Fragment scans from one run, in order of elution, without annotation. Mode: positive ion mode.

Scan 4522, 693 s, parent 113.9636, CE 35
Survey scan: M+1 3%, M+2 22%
[100.0240, 5]
[91.0571, 5]
[82.0135, 7]
[80.0341, 16]
[73.0466, 7]
[71.0288, 100]
[62.0236, 11]
[58.9976, 4]
[42.0337, 12]
[40.9871, 4]

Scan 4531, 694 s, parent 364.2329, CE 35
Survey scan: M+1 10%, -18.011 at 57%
[326.9885, 30]
[238.9685, 37]
[211.0945, 58]
[183.0987, 40]
[160.9335, 31]
[152.0564, 65]
[137.0952, 30]
[129.1566, 32]
[123.0805, 86]
[115.0752, 71]
[113.0597, 62]
[111.0803, 32]
[111.0437, 39]
[109.0643, 40]
[101.0597, 46]
[99.0437, 43]
[97.0645, 100]
[60.0606, 29]

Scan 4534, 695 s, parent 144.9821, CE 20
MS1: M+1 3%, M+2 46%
[144.9818, 6]
[131.9615, 7]
[122.0189, 14]
[121.9659, 100]
[103.9553, 55]
[88.0754, 4]
[81.0141, 4]
[62.9288, 18]

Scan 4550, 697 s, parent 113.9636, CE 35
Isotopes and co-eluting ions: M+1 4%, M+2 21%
[100.0241, 4]
[91.0571, 5]
[82.0135, 8]
[80.0341, 16]
[73.0466, 6]
[71.0289, 100]
[62.0236, 8]
[58.9976, 5]
[42.0337, 9]

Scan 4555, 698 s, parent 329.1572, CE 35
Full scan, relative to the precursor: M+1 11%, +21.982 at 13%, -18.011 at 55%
[255.1199, 7]
[197.0779, 8]
[183.0625, 14]
[181.0831, 7]
[137.0570, 8]
[123.0413, 16]
[98.9838, 100]

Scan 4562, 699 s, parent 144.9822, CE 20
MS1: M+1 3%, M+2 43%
[144.9820, 6]
[131.9615, 6]
[122.0190, 13]
[121.9659, 100]
[103.9553, 53]
[62.9288, 18]

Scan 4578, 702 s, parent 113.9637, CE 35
[100.0240, 5]
[91.0572, 6]
[82.0135, 6]
[80.0342, 18]
[73.0466, 6]
[71.0289, 100]
[62.0236, 11]
[42.0337, 11]

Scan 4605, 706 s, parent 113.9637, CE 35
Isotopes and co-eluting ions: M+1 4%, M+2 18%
[100.0241, 4]
[91.0572, 5]
[82.0135, 6]
[80.0341, 16]
[73.0466, 5]
[71.0289, 100]
[62.0236, 10]
[58.9976, 4]
[42.0337, 9]

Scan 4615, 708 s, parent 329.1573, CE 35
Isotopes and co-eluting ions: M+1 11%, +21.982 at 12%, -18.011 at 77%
[255.1198, 5]
[197.0780, 9]
[183.0625, 12]
[181.0834, 6]
[138.0648, 5]
[137.0570, 6]
[123.0414, 18]
[98.9839, 100]
[97.0646, 4]
[95.0853, 5]
[80.0230, 4]

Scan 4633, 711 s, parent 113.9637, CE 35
[100.0241, 5]
[91.0572, 5]
[82.0135, 7]
[80.0342, 18]
[73.0466, 5]
[71.0289, 100]
[62.0236, 9]
[58.9976, 4]
[42.0337, 10]

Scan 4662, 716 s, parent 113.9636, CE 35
[100.0241, 5]
[82.0135, 7]
[80.0341, 16]
[73.0465, 6]
[71.0289, 100]
[62.0236, 9]
[58.9976, 4]
[42.0337, 9]

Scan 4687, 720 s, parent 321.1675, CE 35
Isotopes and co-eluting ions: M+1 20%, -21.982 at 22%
[321.1669, 100]
[286.7364, 19]
[162.0856, 17]
[149.0957, 21]
[137.0961, 22]
[123.0800, 41]
[113.0597, 26]
[111.0798, 18]
[109.0647, 23]
[97.0646, 45]
[95.0855, 35]

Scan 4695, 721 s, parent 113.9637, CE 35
[100.0241, 5]
[91.0571, 5]
[82.0135, 7]
[80.0342, 17]
[73.0466, 5]
[71.0289, 100]
[62.0236, 10]
[42.0337, 11]

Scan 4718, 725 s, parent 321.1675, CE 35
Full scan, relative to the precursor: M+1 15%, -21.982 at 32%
[321.1672, 100]
[241.1265, 13]
[168.8888, 15]
[125.0595, 15]
[123.0802, 38]
[121.1011, 18]
[113.0597, 14]
[111.0803, 15]
[111.0441, 22]
[109.0646, 20]
[107.0854, 18]
[101.0597, 17]
[99.0804, 17]
[97.0644, 26]
[95.0853, 14]
[93.0696, 16]
[87.0966, 14]
[69.9359, 14]

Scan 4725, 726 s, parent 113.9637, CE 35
[100.0240, 4]
[91.0571, 5]
[82.0135, 8]
[80.0341, 18]
[73.0465, 6]
[71.0289, 100]
[62.0236, 10]
[58.9976, 4]
[42.0337, 10]

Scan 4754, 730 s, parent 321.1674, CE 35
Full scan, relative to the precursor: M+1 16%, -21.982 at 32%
[321.1669, 100]
[248.8429, 12]
[241.9029, 11]
[233.1509, 15]
[177.0893, 14]
[140.9422, 9]
[135.0802, 11]
[123.0801, 25]
[119.0851, 15]
[115.0417, 11]
[109.1011, 14]
[107.0851, 12]
[97.0645, 26]
[95.0853, 18]
[94.9669, 10]
[85.9516, 12]
[70.9311, 9]
[69.9302, 9]

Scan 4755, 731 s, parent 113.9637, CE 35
[82.0135, 7]
[80.0341, 19]
[73.0466, 5]
[71.0289, 100]
[62.0236, 9]
[42.0337, 10]

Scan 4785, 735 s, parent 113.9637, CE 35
[100.0240, 5]
[91.0571, 4]
[82.0135, 8]
[80.0341, 18]
[73.0466, 6]
[71.0289, 100]
[62.0236, 10]
[42.0337, 8]

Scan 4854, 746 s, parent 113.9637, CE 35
[100.0242, 4]
[91.0572, 5]
[82.0136, 7]
[80.0342, 15]
[73.0467, 5]
[71.0289, 100]
[62.0236, 10]
[58.9976, 4]
[43.0177, 4]
[42.0337, 11]

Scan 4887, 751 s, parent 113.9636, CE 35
[100.0242, 5]
[91.0572, 5]
[82.0136, 7]
[80.0342, 19]
[73.0466, 6]
[71.0289, 100]
[62.0236, 11]
[43.0177, 4]
[42.0337, 9]
[40.9871, 5]

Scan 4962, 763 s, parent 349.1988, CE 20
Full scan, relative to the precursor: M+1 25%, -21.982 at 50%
[349.1981, 100]
[131.0697, 4]
[127.0083, 3]
[123.0801, 10]
[104.0843, 3]
[101.0593, 4]
[97.0645, 6]
[76.0671, 3]

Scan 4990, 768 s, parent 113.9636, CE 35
[100.0241, 4]
[91.0571, 5]
[82.0135, 7]
[80.0341, 12]
[73.0466, 6]
[71.0289, 100]
[62.0236, 11]
[58.9976, 4]
[43.0177, 5]
[42.0337, 11]

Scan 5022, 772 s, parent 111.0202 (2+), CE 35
[116.9617, 7]
[115.9639, 9]
[113.9634, 9]
[95.0489, 13]
[93.0697, 27]
[91.0540, 19]
[88.5030, 17]
[88.0040, 10]
[87.0039, 5]
[83.0853, 12]
[83.0489, 5]
[81.0697, 9]
[79.0540, 6]
[69.0333, 6]
[55.0541, 47]
[55.0177, 8]
[43.0177, 100]
[42.0337, 13]

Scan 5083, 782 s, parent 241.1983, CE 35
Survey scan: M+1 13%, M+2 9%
[123.0802, 4]
[121.1009, 5]
[116.0523, 6]
[115.0571, 7]
[93.0364, 92]
[81.0696, 4]
[75.0259, 100]
[43.0177, 6]

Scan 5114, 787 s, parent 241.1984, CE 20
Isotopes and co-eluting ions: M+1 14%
[241.1978, 20]
[121.1009, 5]
[116.0523, 6]
[95.0853, 5]
[93.0364, 91]
[75.0258, 100]

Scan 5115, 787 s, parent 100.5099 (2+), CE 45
[60.0442, 84]
[43.0177, 100]
[42.0337, 9]

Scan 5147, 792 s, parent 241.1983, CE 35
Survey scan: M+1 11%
[116.0524, 6]
[115.0571, 9]
[95.0853, 5]
[93.0364, 94]
[75.0258, 100]
[43.0177, 5]

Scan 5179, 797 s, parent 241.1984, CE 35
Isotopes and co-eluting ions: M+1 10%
[116.0524, 7]
[115.0571, 9]
[93.0364, 87]
[75.0259, 100]

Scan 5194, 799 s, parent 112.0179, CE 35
[102.8696, 27]
[96.0526, 26]
[94.9798, 29]
[75.9351, 34]
[56.0575, 43]
[55.0541, 30]
[43.9328, 33]
[43.0177, 100]
[42.0338, 68]
[41.0385, 38]

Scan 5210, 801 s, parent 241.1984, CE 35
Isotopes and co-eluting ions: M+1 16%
[116.0524, 5]
[115.0571, 9]
[93.0364, 85]
[75.0258, 100]

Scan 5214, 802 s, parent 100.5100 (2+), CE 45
[60.0442, 84]
[43.0177, 100]
[42.0337, 8]

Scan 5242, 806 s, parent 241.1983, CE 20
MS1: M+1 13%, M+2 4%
[241.1979, 22]
[116.0523, 6]
[93.0364, 87]
[75.0258, 100]

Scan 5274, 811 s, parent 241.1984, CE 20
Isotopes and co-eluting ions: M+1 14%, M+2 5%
[241.1981, 25]
[116.0524, 6]
[93.0364, 91]
[75.0258, 100]

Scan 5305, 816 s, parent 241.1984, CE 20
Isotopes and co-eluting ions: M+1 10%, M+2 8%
[241.1980, 23]
[116.0523, 6]
[93.0363, 90]
[75.0258, 100]

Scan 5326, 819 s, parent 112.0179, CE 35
[58.0217, 31]
[55.0541, 60]
[43.0177, 100]
[42.0337, 62]

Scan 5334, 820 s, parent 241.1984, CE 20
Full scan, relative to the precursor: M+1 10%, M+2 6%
[241.1979, 22]
[116.0523, 7]
[93.0364, 91]
[75.0258, 100]

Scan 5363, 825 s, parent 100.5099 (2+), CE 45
[60.0442, 83]
[58.0286, 4]
[43.0177, 100]
[42.0337, 9]

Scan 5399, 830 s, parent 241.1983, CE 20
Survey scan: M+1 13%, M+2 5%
[241.1980, 25]
[116.0523, 5]
[93.0364, 77]
[75.0258, 100]

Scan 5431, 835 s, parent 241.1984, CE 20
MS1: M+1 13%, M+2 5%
[241.1980, 27]
[116.0523, 6]
[115.0571, 4]
[93.0363, 87]
[75.0258, 100]

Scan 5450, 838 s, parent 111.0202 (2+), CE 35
[116.9616, 10]
[115.9639, 6]
[113.9633, 16]
[95.0489, 13]
[93.0696, 29]
[91.0539, 10]
[88.5029, 19]
[88.0040, 5]
[83.0853, 9]
[83.0488, 6]
[81.0696, 7]
[79.0540, 9]
[69.0698, 4]
[69.0333, 5]
[55.0540, 46]
[55.0177, 9]
[43.0177, 100]
[42.0337, 15]

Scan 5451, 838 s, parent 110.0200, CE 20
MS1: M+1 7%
[96.0091, 9]
[87.0038, 100]
[77.9985, 22]
[42.0337, 47]

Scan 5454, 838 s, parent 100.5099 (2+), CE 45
[60.0442, 85]
[59.0602, 4]
[43.0177, 100]
[42.0337, 9]

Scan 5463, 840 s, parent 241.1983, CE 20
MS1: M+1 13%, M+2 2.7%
[241.1979, 28]
[116.0523, 6]
[93.0364, 77]
[75.0258, 100]

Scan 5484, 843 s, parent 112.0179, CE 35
[89.0019, 55]
[66.9625, 26]
[56.0574, 28]
[44.0211, 40]
[43.0177, 100]
[42.0338, 28]
[41.0384, 30]

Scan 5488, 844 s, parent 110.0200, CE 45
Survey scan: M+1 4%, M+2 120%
[99.9477, 15]
[90.9474, 60]
[87.0038, 12]
[74.9973, 9]
[72.9369, 100]
[71.9401, 5]
[55.9342, 13]
[42.0337, 53]
[41.0386, 5]

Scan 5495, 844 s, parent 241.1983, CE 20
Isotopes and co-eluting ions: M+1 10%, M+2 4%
[241.1980, 34]
[116.0523, 7]
[115.0571, 5]
[93.0364, 89]
[75.0258, 100]

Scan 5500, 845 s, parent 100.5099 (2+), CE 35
[60.0442, 100]
[59.0602, 4]
[43.0177, 50]

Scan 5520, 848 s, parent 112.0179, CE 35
[98.1155, 39]
[44.9749, 30]
[43.0177, 100]
[42.0337, 71]

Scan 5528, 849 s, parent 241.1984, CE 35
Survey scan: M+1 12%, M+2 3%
[200.2005, 6]
[116.0523, 6]
[115.0571, 15]
[93.0364, 82]
[88.0754, 5]
[75.0258, 100]

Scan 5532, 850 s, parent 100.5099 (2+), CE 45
[60.0442, 82]
[59.0602, 5]
[58.0285, 4]
[43.0177, 100]
[42.0337, 9]

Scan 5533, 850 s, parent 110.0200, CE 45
[99.9477, 12]
[90.9474, 56]
[87.0038, 11]
[74.9973, 6]
[72.9369, 100]
[71.9400, 6]
[55.9342, 12]
[42.0337, 49]

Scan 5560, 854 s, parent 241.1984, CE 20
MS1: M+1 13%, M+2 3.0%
[241.1980, 32]
[213.1666, 4]
[116.0524, 5]
[115.0571, 4]
[93.0364, 75]
[75.0258, 100]

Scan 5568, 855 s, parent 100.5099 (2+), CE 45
[60.0442, 78]
[59.0602, 5]
[58.0286, 5]
[43.0177, 100]
[42.0337, 8]

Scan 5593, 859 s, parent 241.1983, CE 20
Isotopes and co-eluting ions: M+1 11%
[241.1980, 29]
[116.0523, 6]
[115.0571, 4]
[93.0364, 75]
[75.0258, 100]

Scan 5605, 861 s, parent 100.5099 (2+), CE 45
[60.0442, 84]
[59.0602, 5]
[58.0286, 4]
[43.0177, 100]
[42.0337, 9]

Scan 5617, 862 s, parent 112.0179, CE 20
[100.0107, 62]
[57.9900, 35]
[42.0338, 100]

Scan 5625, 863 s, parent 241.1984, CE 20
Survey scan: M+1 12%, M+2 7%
[241.1979, 38]
[213.1665, 5]
[116.0523, 8]
[115.0570, 6]
[93.0363, 93]
[75.0258, 100]

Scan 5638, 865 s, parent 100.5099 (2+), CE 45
[60.0442, 78]
[59.0602, 6]
[58.0286, 5]
[43.0177, 100]
[42.0337, 9]

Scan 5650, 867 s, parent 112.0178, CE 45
[101.0711, 33]
[75.9351, 100]
[61.0748, 26]
[48.9450, 29]
[44.0211, 43]
[43.0177, 96]
[42.0338, 43]
[41.0384, 37]

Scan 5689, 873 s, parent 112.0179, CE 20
[100.0107, 57]
[89.0048, 59]
[89.0018, 50]
[71.0490, 61]
[69.0696, 32]
[44.0301, 34]
[43.0177, 41]
[42.0337, 100]

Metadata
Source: Homo sapiens
Instrument: Thermo Orbitrap Fusion Lumos Tribrid
Treatment: untreated control
Method: reversed-phase positive mode
Health: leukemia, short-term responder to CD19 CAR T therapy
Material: CAR-T cells
Run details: outcome: Short term responders
Data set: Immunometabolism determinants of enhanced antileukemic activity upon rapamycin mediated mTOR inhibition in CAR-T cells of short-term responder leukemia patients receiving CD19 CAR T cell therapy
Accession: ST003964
